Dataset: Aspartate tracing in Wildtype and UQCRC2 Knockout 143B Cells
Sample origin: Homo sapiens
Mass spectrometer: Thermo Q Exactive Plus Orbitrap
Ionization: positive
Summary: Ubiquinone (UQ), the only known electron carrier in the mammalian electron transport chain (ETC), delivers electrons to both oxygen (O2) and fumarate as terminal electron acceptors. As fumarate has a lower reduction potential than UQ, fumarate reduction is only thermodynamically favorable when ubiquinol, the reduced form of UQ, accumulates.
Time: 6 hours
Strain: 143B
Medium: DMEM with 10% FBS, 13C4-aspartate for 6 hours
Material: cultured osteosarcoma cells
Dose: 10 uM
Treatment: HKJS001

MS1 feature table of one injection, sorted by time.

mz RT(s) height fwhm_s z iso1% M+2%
143.154 76 2.9e4 15 - - -
213.138 77 2.3e5 20 - - -
130.154 77 6.5e4 42 - - -
149.096 77 6.2e4 67 - - -
521.326 77 4.2e4 57 - - -
141.102 77 4.0e4 19 - - -
760.218 77 3.8e4 12 - - -
342.300 77 3.5e4 9 - - -
138.055 77 3.5e4 9 - - -
262.180 77 3.4e4 13 - - -
209.153 77 3.4e4 26 - - -
440.358 77 3.3e4 6 - - -
216.152 77 3.2e4 13 - - -
242.175 77 3.1e4 7 - - -
304.300 77 3.0e4 12 - - -
380.336 77 2.9e4 17 - - -
157.097 77 2.9e4 10 - - -
132.081 77 2.6e4 6 - - -
208.181 79 5.8e4 13 - - -
88.073 79 4.9e4 64 - - -
249.185 79 4.1e4 32 - - -
287.080 79 4.0e4 66 - - -
304.175 79 3.5e4 20 - - -
308.279 79 3.5e4 28 - - -
267.195 79 3.5e4 9 - - -
384.222 79 3.4e4 7 - - -
838.784 79 3.0e4 7 - - -
183.070 79 2.8e4 9 - - -
171.143 80 5.5e4 73 - - -
208.133 80 5.2e4 73 - - -
165.102 80 3.8e4 12 - - -
430.527 83 1.3e5 7 - - -
625.518 85 2.6e5 7 1 53 -
520.508 85 2.5e5 7 - - -
577.519 85 2.4e5 7 1 48 -
902.574 85 2.4e5 7 1 55 -
887.562 85 2.1e5 9 1 66 -
836.544 85 2.0e5 7 1 58 -
475.297 85 1.9e5 9 - - -
788.544 85 1.9e5 6 - - -
762.529 85 1.9e5 9 - - -
339.289 85 1.8e5 7 - - -
599.503 85 1.8e5 7 - - -
840.571 85 1.5e5 9 - - -
464.373 85 1.5e5 6 - - -
876.559 85 1.3e5 7 - - -
313.273 85 1.2e5 6 - - -
603.534 85 1.2e5 10 - - -
814.559 85 8.3e4 6 - - -
350.206 86 2.3e5 10 - - -
487.297 86 2.2e5 9 - - -
878.569 86 2.1e5 9 1 63 -
81.394 86 1.9e5 6 - - -
560.386 86 1.7e5 9 - - -
89.618 86 1.6e5 6 - - -
492.323 86 1.5e5 9 - - -
531.407 86 1.3e5 7 - - -
574.365 86 1.2e5 9 - - -
478.352 86 9.5e4 7 - - -
637.467 86 8.4e4 7 - - -
593.442 86 8.2e4 12 - - -
89.842 88 2.5e5 7 - - -
84.285 88 2.4e5 6 - - -
86.951 88 2.4e5 7 - - -
740.521 88 2.2e5 12 1 42 -
384.772 88 1.9e5 7 - - -
84.619 88 1.9e5 22 - - -
828.552 88 1.7e5 9 - - -
884.613 88 1.6e5 13 1 61 -
764.522 88 1.6e5 9 1 49 -
620.436 88 1.3e5 6 - - -
256.850 88 1.3e5 9 - - -
818.567 88 1.2e5 7 - - -
790.536 88 1.1e5 13 - - -
87.063 88 9.8e4 6 - - -
774.541 88 9.5e4 9 - - -
92.620 88 6.9e4 6 - - -
740.556 88 5.8e4 10 - - -
87.399 89 2.5e5 7 - - -
778.536 89 2.3e5 10 1 55 -
820.582 89 1.9e5 13 1 53 -
790.570 89 1.8e5 16 1 69 -
369.351 89 1.7e5 20 1 37 -
89.954 89 1.4e5 7 - - -
676.547 89 1.3e5 7 - - -
764.558 89 1.2e5 10 - - -
92.509 89 1.2e5 10 - - -
576.410 89 1.1e5 9 - - -
728.522 89 1.0e5 16 - - -
738.542 89 8.4e4 7 - - -
89.730 89 8.1e4 9 - - -
678.506 90 2.4e5 16 1 49 -
399.250 90 2.0e5 12 - - -
776.555 90 1.7e5 14 1 62 -
742.536 90 1.5e5 10 1 58 -
81.618 90 1.5e5 9 - - -
824.613 90 1.3e5 17 - - -
886.630 90 1.2e5 12 1 65 -
716.522 90 1.2e5 12 - - -
78.174 90 1.2e5 10 - - -
87.287 90 1.0e5 16 - - -
125.000 90 1.0e5 23 - - -
722.559 90 8.7e4 19 - - -
888.645 90 8.6e4 23 - - -
778.573 92 2.3e5 16 1 44 -
87.176 92 2.1e5 16 - - -
822.598 92 1.7e5 16 1 54 -
81.506 92 1.6e5 17 - - -
84.396 92 1.5e5 16 - - -
92.733 92 9.6e4 13 - - -
85.398 92 9.5e4 14 - - -
88.289 92 7.0e4 13 - - -
675.542 93 2.4e5 20 - - -
742.573 93 2.3e5 19 1 58 -
780.588 93 2.0e5 22 1 64 -
798.597 93 2.0e5 20 1 54 -
690.541 93 2.0e5 16 1 65 -
90.066 93 1.9e5 17 - - -
797.586 93 1.8e5 16 - - -
692.522 93 1.8e5 13 1 45 -
78.504 93 1.7e5 17 - - -
664.527 93 1.4e5 16 - - -
322.193 93 1.1e5 17 - - -
730.572 93 1.1e5 22 - - -
610.184 93 1.0e5 35 - - -
90.178 93 9.4e4 13 - - -
78.615 93 8.0e4 9 - - -
82.732 93 5.2e4 10 - - -
87.511 95 2.0e5 19 - - -
78.175 95 1.6e5 16 - - -
782.601 95 1.3e5 17 - - -
776.607 95 1.1e5 27 - - -
190.144 95 1.1e5 17 - - -
82.952 95 9.7e4 17 - - -
505.411 95 9.2e4 13 - - -
508.376 95 7.9e4 27 - - -
308.279 95 6.9e4 12 - - -
116.053 95 6.5e4 12 - - -
79.841 95 5.9e4 9 - - -
758.600 96 1.1e5 27 1 64 -
585.374 96 9.0e4 12 - - -
450.352 96 8.4e4 17 - - -
78.286 96 6.6e4 13 - - -
182.009 96 5.8e4 12 - - -
800.614 98 2.5e5 25 1 54 -
243.684 98 2.3e5 20 - - -
865.649 98 1.7e5 25 1 85 -
689.558 98 1.4e5 20 - - -
343.198 98 1.3e5 19 - - -
84.732 98 1.2e5 14 - - -
474.233 98 9.8e4 9 - - -
485.358 98 5.5e4 19 - - -
850.628 98 4.4e4 9 - - -
732.587 99 2.1e5 25 1 46 -
348.201 99 1.6e5 22 - - -
82.956 99 1.5e5 27 - - -
722.595 99 1.4e5 23 - - -
890.660 99 1.1e5 19 1 48 -
81.730 99 1.1e5 20 - - -
684.202 99 9.1e4 14 - - -
422.320 99 9.1e4 26 - - -
761.659 99 8.1e4 14 - - -
115.123 99 7.9e4 10 - - -
848.651 99 7.9e4 12 - - -
105.045 99 6.0e4 10 - - -
835.666 99 5.6e4 14 - - -
824.650 100 2.3e5 27 1 47 -
293.692 100 2.1e5 17 - - -
731.605 100 1.7e5 26 - - -
840.642 102 1.7e5 23 1 41 -
340.211 102 1.1e5 25 - - -
287.149 102 1.0e5 14 - - -
523.600 102 8.1e4 39 - - -
267.195 102 5.5e4 17 - - -
80.065 102 5.2e4 16 - - -
87.623 103 1.1e5 29 - - -
544.340 103 8.4e4 30 - - -
799.636 103 7.4e4 27 - - -
161.096 103 7.3e4 16 - - -
83.067 103 6.9e4 25 - - -
842.661 103 6.1e4 36 - - -
352.305 103 5.4e4 9 - - -
159.065 105 1.2e5 9 - - -
288.253 105 8.0e4 22 - - -
867.664 105 6.9e4 26 - - -
279.231 105 6.5e4 46 - - -
135.117 105 5.8e4 23 - - -
253.216 105 5.6e4 23 - - -
332.206 106 1.2e5 23 - - -
121.101 106 1.2e5 26 - - -
118.123 106 8.5e4 36 - - -
802.628 106 6.7e4 35 - - -
156.050 106 6.2e4 9 - - -
181.122 106 6.0e4 39 - - -
227.128 106 5.0e4 13 - - -
812.670 108 1.7e5 27 - - -
123.117 108 8.8e4 45 - - -
892.676 108 8.3e4 35 - - -
850.666 108 8.3e4 32 - - -
608.384 108 7.9e4 22 - - -
791.624 108 7.9e4 29 - - -
482.360 108 7.5e4 33 - - -
125.096 108 7.2e4 25 - - -
434.339 108 6.7e4 19 - - -
420.331 108 6.6e4 13 - - -
107.086 108 6.5e4 44 - - -
109.101 109 1.4e5 39 - - -
785.650 109 1.3e5 29 - - -
195.138 109 1.0e5 20 - - -
137.096 109 9.8e4 33 - - -
367.132 109 6.9e4 7 - - -
340.393 109 6.4e4 149 - - -
167.107 109 6.3e4 87 - - -
271.178 109 6.0e4 14 - - -
179.107 109 5.9e4 13 - - -
300.216 111 2.4e5 13 - - -
331.205 111 2.0e5 12 - - -
749.621 111 1.9e5 38 - - -
816.644 111 1.4e5 38 1 33 -
272.131 111 1.4e5 9 - - -
760.613 111 1.2e5 13 - - -
564.358 111 1.2e5 16 - - -
219.123 111 1.0e5 7 - - -
115.076 111 8.8e4 26 - - -
290.269 111 7.0e4 16 - - -
494.324 111 6.5e4 16 - - -
193.159 111 5.7e4 26 - - -
214.180 111 5.4e4 36 - - -
520.332 112 1.8e5 19 - - -
111.081 112 9.1e4 20 - - -
422.274 112 7.5e4 12 - - -
251.185 112 7.0e4 23 - - -
212.091 114 1.8e5 36 - - -
97.065 114 1.6e5 28 - - -
364.233 114 9.6e4 13 - - -
139.075 114 7.1e4 38 - - -
183.075 114 6.2e4 13 - - -
157.133 114 5.6e4 143 - - -
352.232 115 2.2e5 13 - - -
95.086 115 1.4e5 51 - - -
230.248 115 1.3e5 17 - - -
434.210 115 1.2e5 10 - - -
422.173 115 8.6e4 7 - - -
169.086 115 8.1e4 30 - - -
366.248 115 7.2e4 9 - - -
151.112 115 6.1e4 7 - - -
274.274 116 1.3e5 29 - - -
410.275 116 9.0e4 15 - - -
306.191 116 8.5e4 9 - - -
74.099 116 8.1e4 10 - - -
177.127 116 5.9e4 13 - - -
128.143 116 5.8e4 9 - - -
207.095 116 5.3e4 12 - - -
300.289 118 1.4e5 33 - - -
183.101 118 7.9e4 32 - - -
155.107 118 7.8e4 44 - - -
429.278 118 5.9e4 84 - - -
175.148 118 4.2e4 13 - - -
180.102 119 2.3e5 12 - - -
120.081 119 1.6e5 13 - - -
287.080 119 1.5e5 12 - - -
787.664 119 1.4e5 33 - - -
816.700 119 9.1e4 39 - - -
309.126 121 2.4e5 9 - - -
273.091 121 1.2e5 20 - - -
289.248 121 1.0e5 7 - - -
371.227 121 9.7e4 10 - - -
212.105 121 5.8e4 35 - - -
343.295 122 1.5e5 20 - - -
221.169 122 1.1e5 25 - - -
198.185 122 8.8e4 26 - - -
208.170 122 6.9e4 12 - - -
318.191 122 5.4e4 13 - - -
327.201 124 1.5e5 12 - - -
282.279 124 1.4e5 33 - - -
164.074 124 1.1e5 9 - - -
180.067 124 9.4e4 131 - - -
115.123 125 7.1e4 17 - - -
240.232 125 6.0e4 17 - - -
206.067 125 5.2e4 9 - - -
176.143 125 4.5e4 12 - - -
308.279 125 4.2e4 28 - - -
202.086 127 1.8e5 13 - - -
143.118 127 1.6e5 10 - - -
219.113 127 1.3e5 12 - - -
153.138 127 1.0e5 10 - - -
246.242 127 9.8e4 19 - - -
203.121 127 8.9e4 7 - - -
191.085 127 5.9e4 10 - - -
99.092 127 5.6e4 7 - - -
213.138 128 2.5e5 15 - - -
300.201 128 2.3e5 10 - - -
129.139 128 1.2e5 15 - - -
212.164 128 1.2e5 12 - - -
170.165 128 1.1e5 39 - - -
258.196 128 1.1e5 25 - - -
352.182 128 9.2e4 13 - - -
197.165 128 9.1e4 26 - - -
245.165 128 7.5e4 13 - - -
209.107 128 7.4e4 15 - - -
194.154 128 6.5e4 53 - - -
227.154 128 6.4e4 66 - - -
137.107 128 6.3e4 17 - - -
231.149 128 6.3e4 15 - - -
256.169 128 6.2e4 22 - - -
87.100 128 5.9e4 9 - - -
168.138 128 5.6e4 48 - - -
161.107 128 5.5e4 15 - - -
453.343 128 4.5e4 6 - - -
181.059 128 4.3e4 178 - - -
460.217 129 1.7e5 7 - - -
287.114 129 6.3e4 9 - - -
137.060 129 5.5e4 12 - - -
163.123 129 4.9e4 17 - - -
151.075 129 4.9e4 74 - - -
186.112 131 2.2e5 10 - - -
116.071 131 1.9e5 9 - - -
256.175 131 1.3e5 7 - - -
140.107 131 1.0e5 10 - - -
198.149 131 9.2e4 7 - - -
184.169 131 8.6e4 185 - - -
177.112 131 7.4e4 25 - - -
340.259 131 7.0e4 7 - - -
136.076 131 6.8e4 19 - - -
358.233 131 5.3e4 66 - - -
257.149 131 3.9e4 10 - - -
202.107 132 1.8e5 9 - - -
196.097 132 1.7e5 9 - - -
573.237 132 1.4e5 7 - - -
174.149 132 1.2e5 17 - - -
242.175 132 4.9e4 13 - - -
210.112 132 4.1e4 31 - - -
272.185 134 1.3e5 25 - - -
228.123 134 1.1e5 15 - - -
212.105 134 9.2e4 39 - - -
394.189 134 4.0e4 6 - - -
267.145 135 1.3e5 22 - - -
222.116 135 5.8e4 26 - - -
708.510 135 4.1e4 48 - - -
271.226 135 3.8e4 19 - - -
227.175 137 1.0e5 25 - - -
212.081 138 4.6e4 23 - - -
370.354 138 3.4e4 15 - - -
159.149 138 3.3e4 16 - - -
212.091 140 2.4e5 39 - - -
209.066 140 7.1e4 15 - - -
151.112 140 4.2e4 48 - - -
130.050 140 4.1e4 12 - - -
157.097 140 3.8e4 18 - - -
157.988 141 4.4e4 15 - - -
134.071 141 4.2e4 10 - - -
364.227 143 3.6e4 38 - - -
212.106 144 9.1e4 15 - - -
160.076 144 8.6e4 18 - - -
194.081 144 7.0e4 34 - - -
270.315 144 4.3e4 104 - - -
701.558 144 3.1e4 7 - - -
116.053 146 7.1e4 275 - - -
178.159 146 3.4e4 10 - - -
200.128 146 2.9e4 10 - - -
308.091 147 4.5e4 50 - - -
140.070 147 3.5e4 13 - - -
95.049 147 3.3e4 15 - - -
138.091 148 1.6e5 23 - - -
162.058 148 6.5e4 31 - - -
167.154 148 3.4e4 10 - - -
332.331 150 1.0e5 71 - - -
237.196 151 6.7e4 67 - - -
171.142 151 5.7e4 173 - - -
125.096 151 4.3e4 9 - - -
207.017 151 4.0e4 88 - - -
848.513 151 4.0e4 15 - - -
212.128 151 3.3e4 20 - - -
788.671 151 3.2e4 12 - - -
212.118 151 3.1e4 16 - - -
138.055 153 4.1e4 31 - - -
122.097 153 4.0e4 38 - - -
543.340 153 4.0e4 25 - - -
75.094 153 3.5e4 20 - - -
89.073 153 2.8e4 20 - - -
773.622 153 2.6e4 10 - - -
87.100 154 7.2e4 61 - - -
192.175 154 3.1e4 12 - - -
229.235 156 4.9e4 162 - - -
134.118 156 3.3e4 16 - - -
476.306 156 3.1e4 19 - - -
284.961 157 4.0e4 32 - - -
804.487 157 3.9e4 32 - - -
139.087 157 3.6e4 9 - - -
115.076 157 3.4e4 22 - - -
333.334 157 2.7e4 12 - - -
143.081 159 5.3e4 25 - - -
90.018 159 3.9e4 54 - - -
165.091 159 3.8e4 108 - - -
214.143 159 3.0e4 13 - - -
185.082 159 2.9e4 15 - - -
284.294 160 5.3e4 152 - - -
184.133 160 3.5e4 22 - - -
268.139 160 3.5e4 39 - - -
332.185 160 3.1e4 35 - - -
